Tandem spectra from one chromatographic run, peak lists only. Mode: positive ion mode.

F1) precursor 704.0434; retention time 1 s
582.0173 34; 602.0167 116; 603.0256 51; 644.0099 999; 645.0144 205

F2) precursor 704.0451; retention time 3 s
602.0181 34; 644.0095 999; 645.0146 193; 646.0245 27

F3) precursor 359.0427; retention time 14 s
62.9817 26; 112.8944 31; 126.9738 77; 132.0024 233; 134.0178 44; 138.0513 59; 146.0182 127; 160.0345 44; 175.0452 71; 178.0090 34; 189.0592 50; 199.9899 344; 203.0758 54; 204.0235 280; 226.0063 66; 241.0176 42; 243.0335 81; 255.0318 235; 257.0482 209; 269.0482 999; 270.0498 95; 271.0583 45; 283.0295 48; 287.0568 52; 301.0363 502; 302.0388 29; 315.0537 104; 359.0428 672

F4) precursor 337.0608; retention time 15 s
96.9219 56; 103.9837 38; 132.0021 458; 138.0513 124; 146.0178 376; 160.0326 113; 162.0500 65; 175.0445 226; 177.0600 31; 178.0081 240; 182.0407 49; 189.0603 79; 190.0085 47; 203.0518 32; 203.0759 345; 204.0233 718; 205.0265 46; 217.0553 97; 221.0497 108; 221.0870 62; 233.0490 157; 235.0661 115; 247.0629 105; 261.0447 147; 279.0554 697; 280.0586 40; 293.0708 42; 337.0611 999

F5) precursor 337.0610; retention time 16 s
103.9842 45; 132.0025 472; 134.0167 50; 138.0516 124; 146.0182 436; 160.0340 99; 164.0279 36; 175.0442 235; 178.0078 258; 182.0411 55; 189.0593 60; 190.0075 38; 203.0416 40; 203.0760 426; 204.0234 713; 204.0768 34; 205.0277 33; 217.0551 112; 221.0508 102; 221.0876 61; 233.0501 191; 235.0660 81; 247.0640 94; 261.0460 139; 279.0550 740; 280.0573 61; 293.0731 33; 337.0607 999

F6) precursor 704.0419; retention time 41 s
582.0178 46; 602.0226 127; 644.0098 999; 645.0167 252

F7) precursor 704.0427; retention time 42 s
163.0337 51; 602.0239 178; 603.0191 54; 622.0318 60; 644.0101 999; 645.0104 180

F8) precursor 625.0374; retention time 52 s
393.9698 26; 475.9926 21; 477.9893 42; 540.0061 113; 558.0155 33; 622.0290 999; 623.0317 172

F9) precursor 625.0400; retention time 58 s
393.9700 21; 455.9862 23; 475.9928 24; 477.9898 40; 540.0056 109; 558.0168 35; 622.0290 999; 623.0322 176

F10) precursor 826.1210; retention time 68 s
146.0609 31; 188.0695 322; 189.0737 47; 205.0965 153; 622.0292 999; 623.0311 164

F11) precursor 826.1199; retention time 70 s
146.0610 20; 188.0696 324; 189.0725 48; 205.0957 109; 206.0999 34; 622.0283 999; 623.0313 149; 624.0350 24

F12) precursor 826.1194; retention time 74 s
146.0582 35; 188.0692 362; 189.0735 49; 205.0962 129; 206.0981 24; 540.0092 24; 622.0287 999; 623.0331 139; 624.0318 25

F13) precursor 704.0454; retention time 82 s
602.0208 92; 644.0110 999; 645.0182 107; 685.9674 39

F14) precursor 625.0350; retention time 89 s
393.9692 25; 475.9937 23; 477.9895 42; 540.0058 109; 558.0164 38; 622.0285 999; 623.0320 182

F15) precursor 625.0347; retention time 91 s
393.9704 22; 455.9868 24; 475.9929 23; 477.9893 41; 540.0056 112; 558.0168 37; 622.0287 999; 623.0316 182

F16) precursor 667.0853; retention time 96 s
175.0347 24; 477.9878 34; 540.0042 113; 541.0083 29; 558.0113 46; 622.0286 999; 623.0326 167; 624.0315 35

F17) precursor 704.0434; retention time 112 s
455.9871 38; 602.0275 114; 644.0101 999; 645.0160 126

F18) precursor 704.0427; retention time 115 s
582.0372 44; 602.0243 155; 644.0120 999; 645.0156 147; 646.0107 41; 685.9800 77

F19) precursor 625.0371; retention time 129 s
393.9706 24; 455.9863 21; 475.9937 21; 477.9887 43; 540.0054 108; 558.0171 34; 622.0288 999; 623.0317 173

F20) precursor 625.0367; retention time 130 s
393.9711 22; 455.9879 22; 475.9950 28; 477.9875 41; 540.0060 108; 558.0170 38; 622.0288 999; 623.0320 176

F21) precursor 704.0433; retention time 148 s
519.0257 42; 602.0200 66; 644.0103 999; 645.0174 131; 685.9813 62

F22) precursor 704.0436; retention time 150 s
83.0204 57; 309.0886 48; 602.0282 141; 644.0096 999; 645.0178 74; 685.9810 59

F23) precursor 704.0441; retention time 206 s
602.0214 125; 644.0095 999; 645.0078 134; 646.0419 55

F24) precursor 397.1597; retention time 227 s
115.9580 7; 185.0780 8; 234.1472 11; 361.1818 86; 362.1871 15; 397.1587 999

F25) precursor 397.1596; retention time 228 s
234.1487 12; 361.1799 96; 362.1869 13; 397.1597 999

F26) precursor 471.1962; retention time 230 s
108.0425 13; 134.0606 6; 156.0095 8; 156.0757 39; 183.0975 6; 218.0226 11; 254.1050 10; 259.1137 7; 270.0927 5; 286.0925 8; 311.0796 16; 318.0622 7; 353.0903 29; 354.0922 7; 435.2187 106; 436.2260 27; 471.1960 999

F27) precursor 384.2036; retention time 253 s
147.1131 138; 295.1925 306; 382.1928 144; 384.2043 999

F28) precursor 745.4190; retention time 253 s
129.0507 58; 745.4197 999

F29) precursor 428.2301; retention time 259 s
110.0702 47; 205.1301 48; 425.2306 45; 426.2426 41; 428.2290 999

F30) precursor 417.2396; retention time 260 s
205.1297 104; 233.0776 999; 234.0822 159

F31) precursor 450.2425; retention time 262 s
89.0613 26; 133.0861 21; 144.0773 19; 436.2621 21; 447.2389 45; 450.2438 999

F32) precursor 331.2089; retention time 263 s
186.1126 9; 210.0928 17; 212.0949 17; 213.0987 9; 214.1116 9; 222.0818 11; 227.0797 11; 227.1171 54; 228.0991 9; 238.0809 9; 240.0862 15; 241.0948 9; 242.1037 13; 243.1579 19; 255.1125 232; 256.1181 11; 273.1215 9; 301.1191 15; 329.1954 32; 331.2078 999

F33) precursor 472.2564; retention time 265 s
80.9465 36; 133.0850 36; 142.9395 29; 144.0753 41; 162.0892 62; 452.2664 29; 469.2494 41; 472.2573 999

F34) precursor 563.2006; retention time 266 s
89.0616 24; 345.1949 31; 389.2291 129; 390.2338 37; 527.2237 133; 528.2273 52; 529.2249 62; 563.1985 999

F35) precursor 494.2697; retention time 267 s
89.0589 28; 92.0605 11; 133.0837 18; 142.9366 13; 187.0883 10; 190.1193 12; 285.1236 11; 332.2208 15; 455.1896 17; 491.1599 145; 491.2608 46; 491.7626 25; 492.1663 27; 492.2596 16; 492.2954 25; 494.2691 999

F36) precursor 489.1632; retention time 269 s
133.0819 29; 164.9184 36; 221.1348 32; 333.0684 37; 337.0859 30; 350.0271 30; 385.0487 70; 453.1817 67; 455.1833 62; 489.1635 999

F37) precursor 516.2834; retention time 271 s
107.0858 18; 333.0588 60; 513.2773 33; 513.7735 22; 514.2711 18; 516.2828 999

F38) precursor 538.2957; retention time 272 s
133.0862 16; 177.1114 13; 188.1022 10; 535.2872 34; 535.7831 21; 536.2844 9; 538.2952 999

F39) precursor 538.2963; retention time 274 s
89.0579 37; 431.0648 30; 535.2801 31; 535.7870 29; 538.2948 999

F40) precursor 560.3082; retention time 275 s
89.0575 14; 199.0209 12; 387.2108 59; 556.7808 10; 557.2918 32; 558.2985 11; 560.3084 999

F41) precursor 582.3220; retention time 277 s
80.9466 13; 133.0858 13; 166.0893 12; 177.1073 11; 188.1014 14; 551.2907 11; 558.0142 18; 579.3128 15; 580.3148 18; 582.3234 999

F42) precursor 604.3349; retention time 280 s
133.0853 42; 164.9215 34; 177.1083 35; 284.8701 31; 299.1374 33; 571.2473 31; 604.3337 999

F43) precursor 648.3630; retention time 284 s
509.6032 45; 648.3625 999

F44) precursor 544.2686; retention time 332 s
543.2535 113; 544.2651 999

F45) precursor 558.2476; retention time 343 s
80.9474 40; 142.9367 999; 144.9355 58; 438.2979 599; 439.2964 113; 460.2752 131; 478.2863 51

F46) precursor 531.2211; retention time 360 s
309.1798 197; 310.1858 41; 327.1906 31; 355.1868 898; 356.1891 245; 357.1909 50; 374.1996 31; 470.2642 31; 485.2182 62; 486.2102 48; 488.2737 65; 489.2729 35; 494.2858 109; 495.2920 40; 506.2794 40; 529.3052 37; 531.2188 999

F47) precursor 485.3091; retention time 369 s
151.1085 42; 175.1474 36; 483.2912 112; 485.3093 999

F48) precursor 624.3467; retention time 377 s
255.2103 60; 393.9702 27; 455.9862 23; 475.9936 24; 477.9898 51; 540.0059 116; 558.0167 42; 622.0287 999

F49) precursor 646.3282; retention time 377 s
179.0677 43; 199.0253 26; 217.0308 41; 299.1371 29; 451.2818 132; 452.2805 33; 469.2912 999; 470.2943 242; 471.2992 27; 511.3059 50; 644.0093 79; 646.3220 116

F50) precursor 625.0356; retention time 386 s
393.9704 25; 475.9931 23; 477.9890 47; 540.0063 114; 558.0165 32; 622.0289 999; 623.0323 174

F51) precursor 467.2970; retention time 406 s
109.0997 48; 465.2820 110; 467.2974 999

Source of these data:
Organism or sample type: Homo sapiens
Acquired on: maXis
Preparation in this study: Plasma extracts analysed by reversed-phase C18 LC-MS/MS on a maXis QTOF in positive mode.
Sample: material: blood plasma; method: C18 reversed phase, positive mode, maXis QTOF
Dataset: ONR - Human-Plasma - QTOF
Tags: human, plasma
